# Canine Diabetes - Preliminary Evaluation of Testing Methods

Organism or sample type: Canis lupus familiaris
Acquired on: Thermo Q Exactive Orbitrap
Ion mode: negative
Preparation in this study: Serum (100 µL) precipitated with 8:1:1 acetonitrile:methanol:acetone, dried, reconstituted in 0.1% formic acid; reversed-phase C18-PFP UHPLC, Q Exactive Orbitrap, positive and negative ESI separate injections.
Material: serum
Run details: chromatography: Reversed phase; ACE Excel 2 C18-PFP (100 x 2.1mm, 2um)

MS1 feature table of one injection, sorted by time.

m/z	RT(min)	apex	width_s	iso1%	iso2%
256.8461	13.48	8.6e4	22	-	-
160.9353	13.49	3.9e5	24	-	-
309.1739	13.49	1.3e5	9	17	-
161.9353	13.49	6.2e4	24	-	-
220.8490	13.49	5.8e4	21	-	-
217.8537	13.49	5.7e4	22	-	-
137.8919	13.49	4.6e4	24	-	-
185.9159	13.49	4.2e4	24	-	-
252.9032	13.49	3.9e4	23	-	-
257.9189	13.49	2.8e4	25	-	-
159.9390	13.51	9.8e4	24	-	-
616.3245	13.51	7.6e4	3	-	-
116.7950	13.52	3.3e4	9	-	-
295.2278	13.52	3.2e4	4	-	-
676.3062	13.53	9.9e4	7	29	-
680.2484	13.53	9.9e4	7	55	-
345.1320	13.53	9.2e4	3	-	-
92.0836	13.53	6.9e4	4	-	-
688.2612	13.55	1.2e5	6	32	44
598.2904	13.55	7.0e4	7	29	48
297.2430	13.55	4.9e4	5	-	-
103.9368	13.55	4.2e4	9	-	-
640.2514	13.55	4.1e4	6	48	-
85.9460	13.55	4.1e4	7	-	-
148.0517	13.55	3.7e4	5	-	-
125.8998	13.55	3.1e4	4	-	-
480.3034	13.56	3.5e5	4	25	-
130.9361	13.56	7.7e4	7	-	-
557.3223	13.56	6.9e4	5	-	-
610.2667	13.56	5.2e4	6	33	-
121.0520	13.56	4.4e4	7	-	-
118.0409	13.56	4.1e4	13	-	-
203.9391	13.56	4.0e4	5	-	-
686.2619	13.56	4.0e4	5	-	-
147.9469	13.56	3.3e4	7	-	-
171.0671	13.56	3.2e4	7	-	-
269.1310	13.57	1.3e5	43	-	-
614.3466	13.57	1.2e5	3	33	-
147.9268	13.57	1.0e5	28	-	-
552.3288	13.57	3.9e4	3	-	-
528.3098	13.59	1.4e5	3	-	-
634.3333	13.59	1.2e5	5	-	-
556.3170	13.59	8.9e4	4	-	-
150.0671	13.59	3.2e4	6	-	-
295.2275	13.60	4.7e4	3	-	-
353.2003	13.62	6.8e4	9	20	-
271.2278	13.62	4.4e4	3	-	-
164.9272	13.62	3.7e4	8	-	-
92.0066	13.63	1.8e5	232	-	-
112.9986	13.63	1.2e5	16	-	-
578.2181	13.63	5.5e4	3	-	-
546.2811	13.63	4.8e4	3	-	-
242.9433	13.63	4.5e4	11	-	-
188.9330	13.63	3.1e4	50	-	-
199.8509	13.64	5.7e4	9	-	-
286.8410	13.64	3.3e4	8	-	-
146.9659	13.66	7.6e4	7	-	-
119.9469	13.66	7.2e4	7	-	-
259.0357	13.66	4.5e4	3	-	-
898.5781	13.66	4.0e4	9	37	-
509.1241	13.66	3.8e4	7	-	-
197.9629	13.66	2.9e4	8	-	-
231.9315	13.67	3.1e5	136	-	-
246.8861	13.67	4.8e4	47	12	-
926.5220	13.67	3.5e4	9	-	-
616.3618	13.69	1.5e5	4	38	9
256.0978	13.69	5.2e4	3	-	-
313.2385	13.69	5.1e4	3	-	-
658.3335	13.69	4.2e4	4	-	-
397.2266	13.69	4.0e4	8	31	-
662.2781	13.69	3.4e4	3	-	-
167.8366	13.69	3.3e4	8	-	-
117.0610	13.70	3.0e4	6	-	-
528.3096	13.72	8.5e4	4	-	-
506.3196	13.74	1.8e5	5	31	-
706.2648	13.74	1.1e5	6	57	12
702.3221	13.74	7.6e4	6	35	-
636.2810	13.74	4.6e4	5	32	-
714.2769	13.76	1.3e5	5	29	44
478.2934	13.76	9.1e4	4	25	-
624.3039	13.76	7.5e4	6	29	35
666.2724	13.76	3.5e4	6	44	-
738.2013	13.76	3.4e4	5	48	-
583.3374	13.76	3.3e4	6	-	-
712.2776	13.76	3.3e4	6	-	-
222.0769	13.77	7.0e4	3	-	-
92.0828	13.77	3.4e4	8	-	-
526.3515	13.78	1.5e5	7	31	-
466.2939	13.78	6.7e4	4	-	-
116.7947	13.78	3.4e4	6	-	-
319.2276	13.81	9.4e4	3	-	-
164.9271	13.81	3.4e4	10	-	-
285.2432	13.81	3.0e4	3	-	-
457.2364	13.82	5.0e4	12	39	-
688.2943	13.82	3.6e4	3	-	-
684.3489	13.82	3.4e4	4	-	-
524.3358	13.84	2.9e4	3	-	-
608.3584	13.85	1.1e5	3	31	-
421.2267	13.85	4.0e4	11	-	-
197.9630	13.85	2.8e4	33	-	-
